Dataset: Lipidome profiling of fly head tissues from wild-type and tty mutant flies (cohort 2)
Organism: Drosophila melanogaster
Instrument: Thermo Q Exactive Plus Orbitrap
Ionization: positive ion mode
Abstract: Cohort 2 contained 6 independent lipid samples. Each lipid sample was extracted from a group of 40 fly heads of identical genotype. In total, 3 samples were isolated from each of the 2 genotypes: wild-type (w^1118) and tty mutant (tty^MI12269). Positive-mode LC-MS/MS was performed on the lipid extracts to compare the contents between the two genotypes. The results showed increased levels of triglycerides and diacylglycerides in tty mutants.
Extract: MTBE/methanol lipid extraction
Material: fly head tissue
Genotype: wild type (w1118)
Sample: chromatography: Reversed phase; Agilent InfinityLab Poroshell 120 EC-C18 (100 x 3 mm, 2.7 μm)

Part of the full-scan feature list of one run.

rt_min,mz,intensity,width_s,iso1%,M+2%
6.27,691.434,1.4e5,15,-,-
6.31,669.421,1.4e5,15,74,-
6.31,647.408,1.3e5,16,72,-
6.46,367.235,2.3e5,14,20,-
6.54,466.373,3.0e5,10,-,-
6.56,1143.788,2.3e5,6,-,-
6.57,839.618,8.4e5,12,28,-
6.57,853.634,6.3e5,10,-,-
6.57,789.466,4.6e5,6,39,-
6.57,492.398,3.7e5,12,-,-
6.57,480.389,3.5e5,14,-,-
6.57,771.546,2.8e5,9,-,-
6.57,474.227,2.5e5,11,-,-
6.57,407.301,2.4e5,9,-,-
6.57,776.501,2.4e5,9,-,-
6.57,434.311,1.9e5,5,-,-
6.58,435.332,2.8e5,15,-,-
6.58,393.037,1.3e5,9,-,-
6.59,436.316,3.0e5,13,-,-
6.60,491.395,9.3e5,13,-,-
6.60,480.243,8.6e5,15,-,-
6.60,450.351,7.9e5,16,18,-
6.60,393.533,1.6e5,9,-,-
6.60,435.307,1.4e5,12,-,-
6.60,796.568,1.6e5,6,-,-
6.61,422.320,6.2e5,15,-,-
6.61,399.238,2.3e5,12,-,-
6.62,481.247,2.2e5,15,-,-
6.62,1144.792,1.5e5,12,-,-
6.62,370.912,1.4e5,37,-,-
6.63,468.190,3.4e5,26,-,-
6.63,854.637,1.8e5,8,-,-
6.65,818.509,1.6e5,8,-,-
6.65,556.229,1.4e5,10,-,-
6.66,852.630,9.5e5,13,-,-
6.69,348.966,1.4e5,40,-,-
6.71,686.431,1.5e5,12,-,-
6.72,317.016,3.1e5,35,-,-
6.72,730.457,1.5e5,13,54,-
6.72,436.943,4.6e5,62,-,-
6.72,332.994,4.3e5,59,-,-
6.72,642.405,1.5e5,8,-,-
6.72,483.190,1.5e5,6,-,-
6.81,338.962,2.3e5,33,-,-
6.81,466.175,1.6e5,18,-,-
6.82,452.167,2.7e5,14,-,-
6.82,518.946,2.5e5,57,-,-
6.85,451.164,1.0e6,27,-,-
6.85,354.939,8.2e5,60,-,-
6.86,360.957,8.8e5,73,-,-
6.86,473.146,2.4e5,19,-,-
6.93,442.960,2.2e5,61,-,-
6.95,426.306,1.3e5,11,22,-
7.02,382.280,1.3e5,12,-,-
7.04,343.209,1.4e5,12,-,-
7.10,705.450,1.4e5,13,43,-
7.11,683.437,1.6e5,13,65,-
7.15,327.008,4.2e5,49,-,-
7.17,661.424,1.4e5,15,31,-
7.18,639.411,1.4e5,13,24,-
7.32,637.274,1.6e5,22,30,-
7.33,332.149,9.0e5,50,-,-
7.33,624.207,1.3e5,16,39,-
7.36,315.122,8.9e5,51,20,-
7.36,402.227,4.4e5,42,-,-
7.36,333.152,2.0e5,52,8,-
7.36,353.078,1.5e5,49,-,-
7.40,458.181,4.6e5,11,24,4
7.40,463.136,3.8e5,12,26,-
7.40,301.285,1.6e5,12,-,-
7.40,329.229,1.4e5,58,21,-
7.43,832.390,1.3e5,17,56,18
7.43,305.303,3.0e5,12,-,-
7.44,307.248,1.5e5,53,-,-
7.48,307.151,2.1e5,56,-,-
7.50,409.280,1.5e5,12,23,-
7.51,573.180,5.6e5,23,-,-
7.51,479.359,4.4e5,12,26,-
7.51,493.374,4.0e5,12,25,-
7.51,392.254,2.8e5,12,-,-
7.54,575.195,2.7e5,20,-,-
7.56,595.162,2.6e5,23,32,-
7.56,487.162,2.5e5,11,-,-
7.56,552.285,1.6e5,12,26,-
7.56,465.180,1.4e5,15,24,-
7.57,663.290,3.5e5,26,31,8
7.57,354.285,2.0e5,44,-,-
7.58,482.206,1.8e5,12,26,-
7.58,574.183,1.7e5,22,-,-
7.60,439.044,4.6e5,12,20,65
7.60,311.219,2.9e5,13,14,-
7.62,417.062,2.9e5,12,23,64
7.62,485.146,1.9e5,12,-,-
7.62,480.191,1.4e5,12,-,-
7.65,365.277,3.2e5,17,-,-
7.66,475.301,3.6e5,11,17,-
7.66,851.544,2.1e5,10,-,-
7.66,559.366,1.7e5,13,-,-
7.67,425.148,5.4e5,11,20,-
7.67,404.219,3.6e5,12,24,-
7.67,489.316,2.4e5,11,-,-
7.67,814.507,1.3e5,13,-,-
7.68,829.531,3.5e5,11,39,-
7.68,432.250,2.8e5,12,-,-
7.68,808.521,2.0e5,13,-,-
7.68,343.295,1.9e5,17,-,-
7.69,488.313,8.1e5,11,-,-
7.69,388.196,3.9e5,12,-,-
7.69,544.357,2.3e5,11,73,-
7.69,559.032,1.9e5,12,20,-
7.69,573.707,1.7e5,13,81,-
7.69,852.046,1.6e5,13,57,-
7.71,786.006,4.8e5,13,-,-
7.71,830.032,2.6e5,14,52,-
7.72,807.518,4.4e5,13,91,-
7.72,484.254,4.4e5,17,29,-
7.73,792.494,1.6e5,11,73,-
7.73,766.471,1.4e5,11,-,-
7.73,489.209,1.4e5,17,28,-
7.74,785.504,6.6e5,12,40,-
7.74,726.455,3.1e5,13,67,-
7.74,431.219,2.8e5,19,27,-
7.74,529.681,2.4e5,12,82,-
7.74,770.481,1.9e5,13,89,-
7.74,515.340,1.4e5,12,55,-
7.74,787.983,1.3e5,11,79,-
7.75,763.491,8.3e5,13,81,-
7.75,748.468,2.4e5,13,73,-
7.75,704.442,2.8e5,14,77,-
7.75,765.969,1.9e5,12,31,-
7.75,744.458,1.6e5,13,52,-
7.76,515.006,2.3e5,8,19,-
7.76,423.307,1.4e5,12,32,-
7.77,741.478,1.0e6,12,74,-
7.77,321.242,4.9e5,13,26,-
7.77,682.930,2.1e5,15,52,-
7.77,409.237,1.9e5,21,-,-
7.77,720.970,1.5e5,12,-,-
7.77,343.224,1.4e5,11,-,-
7.78,719.465,1.1e6,14,78,-
7.78,440.277,6.3e5,12,22,-
7.78,462.258,2.3e5,12,23,-
7.78,422.362,2.2e5,11,-,-
7.78,302.269,1.7e5,24,-,-
7.79,755.476,1.6e5,15,-,-
7.80,408.347,3.1e5,12,-,-
7.80,682.429,3.0e5,15,36,-
7.80,660.416,2.7e5,16,-,-
7.80,743.956,2.1e5,12,-,-
7.80,500.330,1.6e5,10,-,-
7.81,697.452,1.2e6,15,71,-
7.81,777.489,1.5e5,15,88,-
7.81,456.287,1.3e5,12,-,-
7.81,369.182,1.3e5,10,-,-
7.81,699.930,2.5e5,11,79,-
7.81,382.316,1.7e5,43,-,-
7.82,616.176,1.2e6,15,35,-
7.82,698.455,3.7e5,15,13,-
7.82,304.284,3.5e5,18,20,-
7.82,337.234,2.5e5,20,18,-
7.82,721.943,2.2e5,15,74,-
7.82,302.305,1.3e5,13,-,-
7.83,675.439,1.2e6,14,70,-
7.83,698.179,2.4e5,13,-,-
7.83,660.917,2.3e5,12,16,-
7.83,310.201,1.5e5,26,-,-
7.83,680.394,1.3e5,12,-,-
7.84,677.917,2.3e5,11,78,-
7.84,755.977,1.4e5,10,61,-
7.85,594.878,1.4e5,13,-,-
7.86,653.426,1.1e6,14,71,-
7.86,307.094,1.0e6,26,20,-
7.86,676.442,3.6e5,12,-,-
7.86,616.389,2.5e5,14,61,-
7.86,733.463,2.2e5,11,73,-
7.86,711.449,2.2e5,11,67,-
7.87,398.230,3.1e5,11,19,-
7.87,638.403,2.7e5,16,80,-
7.87,689.436,2.2e5,13,50,-
7.87,655.904,2.2e5,13,66,-
7.87,631.413,8.6e5,15,67,-
7.89,689.938,1.5e5,15,-,-
7.89,572.865,1.3e5,14,-,-
7.90,609.400,7.0e5,14,66,-
7.90,633.891,1.7e5,13,36,-
7.91,667.423,2.1e5,13,66,-
7.92,587.889,3.3e5,15,-,-
7.92,594.376,2.0e5,18,26,-
7.92,589.865,1.3e5,12,-,-
7.93,349.059,1.4e5,18,-,-
7.94,645.410,2.0e5,10,66,-
7.94,611.878,1.6e5,13,63,-
7.94,565.875,2.7e5,13,-,-
7.94,337.074,2.1e5,12,-,-
7.94,572.363,1.7e5,16,-,-
7.95,316.320,1.2e6,34,22,-
7.95,587.387,5.2e5,16,23,-
7.95,550.350,1.4e5,17,25,-
7.96,610.403,1.9e5,14,-,-
7.96,623.397,1.6e5,12,57,-
